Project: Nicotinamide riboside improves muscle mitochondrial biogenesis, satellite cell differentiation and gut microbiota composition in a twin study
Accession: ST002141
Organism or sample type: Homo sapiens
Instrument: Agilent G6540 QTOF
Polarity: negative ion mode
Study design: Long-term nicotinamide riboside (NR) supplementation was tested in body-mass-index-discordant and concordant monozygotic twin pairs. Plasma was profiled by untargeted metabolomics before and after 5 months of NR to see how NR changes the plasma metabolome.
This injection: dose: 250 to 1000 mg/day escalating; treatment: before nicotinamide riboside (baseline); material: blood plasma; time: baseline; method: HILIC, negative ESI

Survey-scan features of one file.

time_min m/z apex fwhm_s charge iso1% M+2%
3.43 576.995 1.1e3 15 - - -
3.43 254.990 1.1e3 20 - - -
3.43 675.000 1.0e3 24 - - -
3.43 956.991 1.0e3 9 - - -
3.44 649.000 1.3e3 15 - - -
3.44 547.002 1.3e3 13 - - -
3.44 362.996 1.2e3 7 - - -
3.44 677.001 1.2e3 26 - - -
3.44 624.997 1.1e3 8 - - -
3.44 741.005 1.1e3 18 - - -
3.44 665.005 1.1e3 15 - - -
3.44 941.003 1.0e3 7 - - -
3.44 791.005 1.0e3 39 - - -
3.44 801.009 1.0e3 6 - - -
3.44 614.994 9.8e2 5 - - -
3.44 346.990 9.4e2 3 - - -
3.44 682.997 9.3e2 8 - - -
3.45 610.999 1.4e3 12 - - -
3.45 532.997 1.3e3 28 - - -
3.45 558.489 1.3e3 12 - - -
3.45 398.996 1.3e3 41 - - -
3.45 697.000 1.2e3 20 - - -
3.45 330.993 1.1e3 5 - - -
3.45 719.002 1.1e3 8 - - -
3.45 694.998 1.1e3 21 - - -
3.45 840.995 1.0e3 5 - - -
3.45 320.996 1.0e3 31 - - -
3.45 772.999 1.0e3 6 - - -
3.45 738.996 9.5e2 6 - - -
3.46 544.999 1.3e3 13 - - -
3.46 516.998 1.3e3 23 - - -
3.46 502.996 1.3e3 50 - - -
3.46 651.003 1.2e3 24 - - -
3.46 742.997 1.2e3 13 - - -
3.46 574.998 1.2e3 18 - - -
3.46 662.999 1.1e3 12 - - -
3.46 162.839 1.1e3 19 - - -
3.46 745.000 1.1e3 24 - - -
3.46 988.105 9.4e2 7 - - -
3.47 414.999 1.3e3 19 - - -
3.47 608.998 1.3e3 13 - - -
3.47 821.006 1.2e3 12 - - -
3.47 668.997 1.1e3 12 - - -
3.47 270.988 1.1e3 11 - - -
3.47 288.994 1.1e3 13 - - -
3.47 847.011 1.0e3 12 - - -
3.47 785.004 9.6e2 13 - - -
3.48 332.995 1.4e3 5 - - -
3.48 512.997 1.3e3 17 - - -
3.48 566.996 1.3e3 19 - - -
3.48 687.001 1.3e3 14 - - -
3.48 632.996 1.2e3 17 - - -
3.48 582.998 1.2e3 15 - - -
3.48 590.996 1.2e3 21 - - -
3.48 713.002 1.1e3 38 - - -
3.48 817.005 1.0e3 31 - - -
3.48 328.990 9.7e2 5 - - -
3.48 775.008 9.7e2 10 - - -
3.49 468.994 1.5e3 27 - - -
3.49 462.997 1.4e3 21 - - -
3.49 725.001 1.4e3 49 - - -
3.49 372.995 1.3e3 11 - - -
3.49 699.000 1.1e3 25 - - -
3.49 626.997 1.1e3 21 - - -
3.49 546.995 1.1e3 9 - - -
3.49 602.989 1.0e3 5 - - -
3.49 797.001 1.0e3 10 - - -
3.50 346.996 1.3e3 5 - - -
3.50 410.993 1.2e3 51 - - -
3.50 618.995 1.1e3 5 - - -
3.50 807.006 9.8e2 25 - - -
3.50 286.986 9.7e2 7 - - -
3.51 354.991 1.2e3 18 - - -
3.51 706.998 1.1e3 26 - - -
3.51 316.723 1.0e3 11 - - -
3.51 192.992 9.7e2 15 - - -
3.52 560.999 1.3e3 36 - - -
3.52 392.987 1.2e3 10 - - -
3.52 624.995 1.1e3 11 - - -
3.52 782.999 1.1e3 15 - - -
3.52 851.005 1.0e3 56 - - -
3.53 681.002 1.4e3 31 - - -
3.53 496.997 1.3e3 15 - - -
3.53 614.992 1.3e3 7 - - -
3.53 360.991 1.2e3 17 - - -
3.53 296.996 1.1e3 13 - - -
3.53 786.998 1.0e3 9 - - -
3.53 639.000 1.0e3 22 - - -
3.53 774.998 9.5e2 4 - - -
3.54 616.999 1.3e3 23 - - -
3.54 424.994 1.2e3 12 - - -
3.54 620.998 1.1e3 20 - - -
3.54 739.008 1.1e3 6 - - -
3.54 666.999 1.1e3 26 - - -
3.55 492.997 1.4e3 19 - - -
3.55 476.997 1.3e3 6 - - -
3.55 813.002 1.1e3 20 - - -
3.55 777.002 1.1e3 16 - - -
3.56 456.993 1.3e3 27 - - -
3.56 304.990 1.2e3 15 - - -
3.56 436.993 1.2e3 10 - - -
3.56 388.998 1.2e3 7 - - -
3.56 259.000 1.1e3 13 - - -
3.57 550.996 1.4e3 67 - - -
3.57 469.000 1.2e3 10 - - -
3.57 334.989 1.1e3 5 - - -
3.57 362.991 1.1e3 27 - - -
3.57 284.995 1.0e3 12 - - -
3.57 771.012 9.6e2 7 - - -
3.58 488.999 1.5e3 5 - - -
3.58 490.995 1.5e3 18 - - -
3.58 737.001 1.3e3 42 - - -
3.58 546.994 1.2e3 5 - - -
3.58 124.991 1.1e3 3 - - -
3.58 693.007 1.0e3 6 - - -
3.58 659.007 1.0e3 7 - - -
3.59 499.003 1.4e3 5 - - -
3.59 564.999 1.3e3 26 - - -
3.59 717.002 1.1e3 27 - - -
3.59 729.003 1.1e3 20 - - -
3.59 312.991 1.1e3 11 - - -
3.59 704.993 9.8e2 5 - - -
3.60 600.998 1.2e3 19 - - -
3.60 530.995 1.2e3 15 - - -
3.60 380.991 1.1e3 20 - - -
3.60 875.007 9.5e2 12 - - -
3.61 314.993 1.3e3 5 - - -
3.61 399.002 1.2e3 8 - - -
3.61 505.004 1.2e3 6 - - -
3.61 228.992 1.2e3 26 - - -
3.62 470.995 1.4e3 23 - - -
3.62 442.994 1.3e3 48 - - -
3.62 434.988 1.3e3 4 - - -
3.62 679.001 1.2e3 23 - - -
3.62 655.001 1.1e3 36 - - -
3.62 589.005 1.0e3 5 - - -
3.62 709.004 1.0e3 20 - - -
3.62 649.000 9.9e2 7 - - -
3.63 406.994 1.5e3 63 - - -
3.63 234.985 9.4e2 6 - - -
3.64 378.994 1.3e3 5 - - -
3.64 647.001 1.3e3 24 - - -
3.64 765.002 1.2e3 21 - - -
3.64 749.010 1.0e3 6 - - -
3.64 727.011 9.4e2 9 - - -
3.65 422.998 1.5e3 39 - - -
3.65 340.998 1.5e3 15 - - -
3.65 328.994 1.3e3 12 - - -
3.65 658.998 1.3e3 14 - - -
3.65 572.998 1.3e3 27 - - -
3.65 412.997 1.2e3 29 - - -
3.65 547.001 1.2e3 4 - - -
3.65 262.994 1.2e3 40 - - -
3.65 119.036 1.1e3 35 - - -
3.65 686.994 1.1e3 17 - - -
3.65 685.002 1.1e3 15 - - -
3.65 827.003 1.0e3 31 - - -
3.65 669.008 9.7e2 6 - - -
3.66 594.997 1.3e3 23 - - -
3.66 298.995 1.2e3 36 - - -
3.66 773.005 1.1e3 15 - - -
3.66 702.998 1.0e3 59 - - -
3.66 723.003 1.0e3 18 - - -
3.66 845.003 1.0e3 19 - - -
3.67 428.994 1.4e3 29 - - -
3.67 663.000 1.2e3 6 - - -
3.67 513.000 1.2e3 6 - - -
3.67 544.995 1.1e3 10 - - -
3.67 831.001 1.1e3 23 - - -
3.67 683.002 1.1e3 32 - - -
3.67 629.006 1.0e3 6 - - -
3.67 362.997 9.8e2 6 - - -
3.68 482.992 1.3e3 9 - - -
3.68 578.997 1.1e3 13 - - -
3.68 527.000 1.0e3 8 - - -
3.68 250.991 1.0e3 11 - - -
3.69 346.995 1.3e3 15 - - -
3.69 420.996 1.3e3 18 - - -
3.69 332.997 1.2e3 24 - - -
3.69 456.997 1.2e3 14 - - -
3.69 322.989 1.2e3 5 - - -
3.70 715.001 1.5e3 61 - - -
3.70 506.996 1.3e3 62 - - -
3.70 304.994 9.8e2 14 - - -
3.70 775.006 9.4e2 18 - - -
3.72 300.996 1.1e3 3 - - -
3.72 634.995 1.1e3 21 - - -
3.72 561.006 1.0e3 5 - - -
3.72 330.997 9.9e2 6 - - -
3.73 432.994 1.5e3 17 - - -
3.73 259.001 1.1e3 9 - - -
3.73 577.002 1.1e3 7 - - -
3.73 777.003 1.0e3 17 - - -
3.74 434.996 1.4e3 46 - - -
3.74 727.002 1.2e3 31 - - -
3.74 380.996 1.2e3 15 - - -
3.74 478.994 1.1e3 22 - - -
3.74 645.001 1.1e3 27 - - -
3.74 357.055 1.0e3 7 - - -
3.74 304.989 1.0e3 6 - - -
3.74 674.998 9.8e2 18 - - -
3.74 238.993 9.7e2 14 - - -
3.75 476.992 1.4e3 28 - - -
3.75 743.001 1.2e3 12 - - -
3.75 236.981 1.1e3 24 - - -
3.76 544.999 1.5e3 4 - - -
3.76 372.995 1.4e3 42 - - -
3.76 492.994 1.2e3 21 - - -
3.76 709.000 1.1e3 6 - - -
3.77 368.991 1.4e3 23 - - -
3.77 565.000 1.3e3 37 - - -
3.77 587.000 1.3e3 37 - - -
3.77 454.993 1.2e3 4 - - -
3.77 312.995 1.2e3 7 - - -
3.77 744.991 1.1e3 12 - - -
3.77 517.002 1.1e3 5 - - -
3.77 626.999 1.1e3 24 - - -
3.77 282.990 1.0e3 7 - - -
3.77 548.995 9.9e2 4 - - -
3.77 787.008 9.4e2 7 - - -
3.78 292.988 1.3e3 23 - - -
3.78 392.993 1.3e3 17 - - -
3.78 388.993 1.1e3 17 - - -
3.78 699.005 1.1e3 14 - - -
3.78 861.001 1.0e3 24 - - -
3.79 414.995 1.4e3 37 - - -
3.79 266.990 9.6e2 4 - - -
3.80 757.002 1.1e3 26 - - -
3.80 789.002 1.0e3 33 - - -
3.80 364.993 9.8e2 6 - - -
3.80 180.990 9.4e2 46 - - -
3.80 288.992 9.4e2 3 - - -
3.81 392.987 1.3e3 10 - - -
3.81 671.000 1.0e3 28 - - -
3.82 460.992 1.1e3 7 - - -
3.82 284.995 1.0e3 15 - - -
3.82 716.990 1.0e3 6 - - -
3.82 378.990 1.0e3 11 - - -
3.82 693.001 9.9e2 29 - - -
3.83 394.987 1.4e3 22 - - -
3.83 657.000 1.2e3 55 - - -
3.83 704.994 1.1e3 9 - - -
3.83 524.996 1.0e3 7 - - -
3.84 514.998 1.4e3 53 - - -
3.84 510.990 1.4e3 6 - - -
3.84 574.998 1.3e3 27 - - -
3.84 404.995 1.2e3 24 - - -
3.84 304.989 1.1e3 5 - - -
3.84 252.991 1.1e3 17 - - -
3.84 628.999 1.1e3 24 - - -
3.84 1003.006 1.0e3 15 - - -
3.84 915.005 9.4e2 42 - - -
3.85 480.993 1.4e3 15 - - -
3.85 577.000 1.2e3 13 - - -
3.85 841.001 9.9e2 17 - - -
3.86 322.994 1.3e3 54 - - -
3.86 474.994 1.3e3 27 - - -
3.86 470.994 1.3e3 31 - - -
3.86 402.990 1.2e3 3 - - -
3.86 632.998 1.1e3 54 - - -
3.86 366.992 1.1e3 12 - - -
3.86 843.003 1.1e3 17 - - -
3.86 297.000 1.0e3 7 - - -
3.86 889.010 9.6e2 23 - - -
3.87 314.991 1.5e3 19 - - -
3.87 368.988 1.4e3 7 - - -
3.87 404.999 1.3e3 4 - - -
3.87 605.000 1.2e3 36 - - -
3.87 606.997 1.2e3 31 - - -
3.87 280.984 1.2e3 12 - - -
3.87 669.003 1.1e3 22 - - -
3.88 306.995 1.3e3 8 - - -
3.88 544.993 1.3e3 31 - - -
3.88 559.000 1.3e3 12 - - -
3.88 516.995 1.3e3 12 - - -
3.88 648.995 1.2e3 9 - - -
3.88 384.996 1.2e3 9 - - -
3.88 747.004 1.1e3 73 - - -
3.89 540.993 1.5e3 31 - - -
3.89 388.996 1.3e3 17 - - -
3.89 354.991 1.3e3 11 - - -
3.89 460.998 1.3e3 9 - - -
3.89 496.998 1.3e3 25 - - -
3.89 552.997 1.2e3 51 - - -
3.89 802.997 1.1e3 21 - - -
3.89 364.998 9.8e2 10 - - -
3.90 436.991 1.5e3 13 - - -
3.90 338.994 1.4e3 34 - - -
3.90 741.001 1.4e3 51 - - -
3.90 564.994 1.3e3 9 - - -
3.90 636.995 1.2e3 8 - - -
3.90 721.001 1.0e3 24 - - -
3.90 282.999 1.0e3 14 - - -
3.90 707.002 1.0e3 12 - - -
3.91 719.001 1.2e3 50 - - -
3.91 624.997 1.0e3 20 - - -
3.91 635.006 1.0e3 9 - - -
3.91 698.996 9.8e2 10 - - -
3.91 412.990 9.5e2 5 - - -
3.92 546.997 1.4e3 23 - - -
3.92 588.994 1.2e3 28 - - -
3.92 412.998 1.1e3 5 - - -
3.92 424.996 1.0e3 11 - - -
3.92 286.989 1.0e3 5 - - -
3.92 242.990 9.8e2 46 - - -
3.93 568.998 1.3e3 49 - - -
3.93 383.000 1.3e3 6 - - -
3.93 556.996 1.3e3 43 - - -
3.93 258.998 1.2e3 12 - - -
3.93 907.007 9.5e2 37 - - -
3.94 416.994 1.3e3 13 - - -
3.94 380.996 1.2e3 6 - - -
3.94 554.998 1.2e3 26 - - -
3.94 557.001 1.1e3 13 - - -
3.94 695.003 9.9e2 12 - - -
3.94 825.001 9.9e2 7 - - -
3.95 482.994 1.4e3 15 - - -
3.95 404.996 1.4e3 39 - - -
3.95 534.997 1.3e3 31 - - -
3.95 352.992 1.2e3 26 - - -
3.95 761.003 1.1e3 50 - - -
3.95 638.997 1.1e3 8 - - -
3.95 665.001 1.1e3 12 - - -
3.96 226.995 1.5e3 26 - - -
3.96 701.003 1.3e3 42 1 32 -
3.96 532.996 1.3e3 21 - - -
3.96 296.996 1.2e3 7 - - -
3.96 571.000 1.1e3 4 - - -
3.96 783.005 1.1e3 31 - - -
3.96 290.997 9.4e2 4 - - -
3.97 670.997 1.4e3 16 - - -
3.97 594.998 1.2e3 16 - - -
3.97 342.989 1.2e3 41 - - -
3.97 608.998 1.1e3 19 - - -
3.97 526.996 1.1e3 17 - - -
3.97 873.005 9.9e2 38 - - -
3.97 292.986 9.5e2 4 - - -
3.98 486.997 1.4e3 64 - - -
3.98 729.002 1.2e3 20 - - -
3.98 392.993 1.2e3 3 - - -
3.98 721.005 1.1e3 32 - - -
3.98 288.996 1.0e3 13 - - -
3.99 420.992 1.4e3 4 - - -
3.99 438.995 1.4e3 42 - - -
3.99 602.996 1.2e3 16 - - -
3.99 679.000 1.1e3 49 - - -
4.00 614.997 1.4e3 42 - - -
4.00 316.987 1.1e3 7 - - -
4.00 744.998 1.0e3 10 - - -
4.01 498.997 1.3e3 52 - - -
4.01 680.998 1.2e3 23 - - -
4.01 312.993 1.1e3 12 - - -
4.01 705.001 1.1e3 25 - - -
4.01 771.002 9.8e2 32 - - -
4.02 480.996 1.4e3 42 - - -
4.02 518.994 1.3e3 45 - - -
4.02 456.993 1.3e3 35 - - -
4.02 610.999 1.2e3 40 - - -
4.02 620.998 1.1e3 27 - - -
4.02 738.999 1.1e3 35 - - -
4.02 729.000 1.1e3 26 - - -
4.02 989.009 1.0e3 20 - - -
4.02 891.004 9.7e2 35 - - -
4.02 668.992 9.7e2 4 - - -
4.02 815.007 9.4e2 38 - - -
4.03 418.990 1.5e3 14 - - -
4.03 186.103 1.5e3 53 - - -
4.03 386.988 1.3e3 9 - - -
4.03 424.989 1.2e3 4 - - -
4.03 524.996 1.2e3 24 - - -
4.03 682.995 1.1e3 17 - - -
4.03 743.006 1.0e3 20 - - -
4.03 298.992 9.5e2 8 - - -
4.04 432.996 1.4e3 29 - - -
4.04 484.999 1.4e3 13 - - -
4.04 733.002 1.3e3 61 - - -
4.04 320.997 1.3e3 13 - - -
4.04 675.003 1.1e3 15 - - -
4.04 639.005 1.0e3 6 - - -
4.04 923.008 1.0e3 41 - - -
4.04 767.006 9.9e2 44 - - -
4.04 690.997 9.9e2 24 - - -
4.05 164.071 1.3e3 4 - - -
4.05 530.998 1.3e3 15 - - -
4.05 516.996 1.1e3 9 - - -
4.05 228.989 1.1e3 5 - - -
4.05 364.991 1.1e3 15 - - -
4.05 819.003 1.1e3 56 - - -
4.05 612.991 1.1e3 9 - - -
4.05 776.999 1.0e3 21 - - -
4.05 574.992 1.0e3 6 - - -
4.05 821.008 9.7e2 40 - - -
4.06 548.999 1.3e3 35 - - -
4.06 607.001 1.2e3 26 - - -
4.06 444.994 1.2e3 8 - - -
4.06 466.991 1.2e3 8 - - -
4.06 460.993 1.1e3 9 - - -
4.06 735.002 1.1e3 46 - - -
4.06 280.986 1.0e3 4 - - -
4.06 804.995 1.0e3 7 - - -
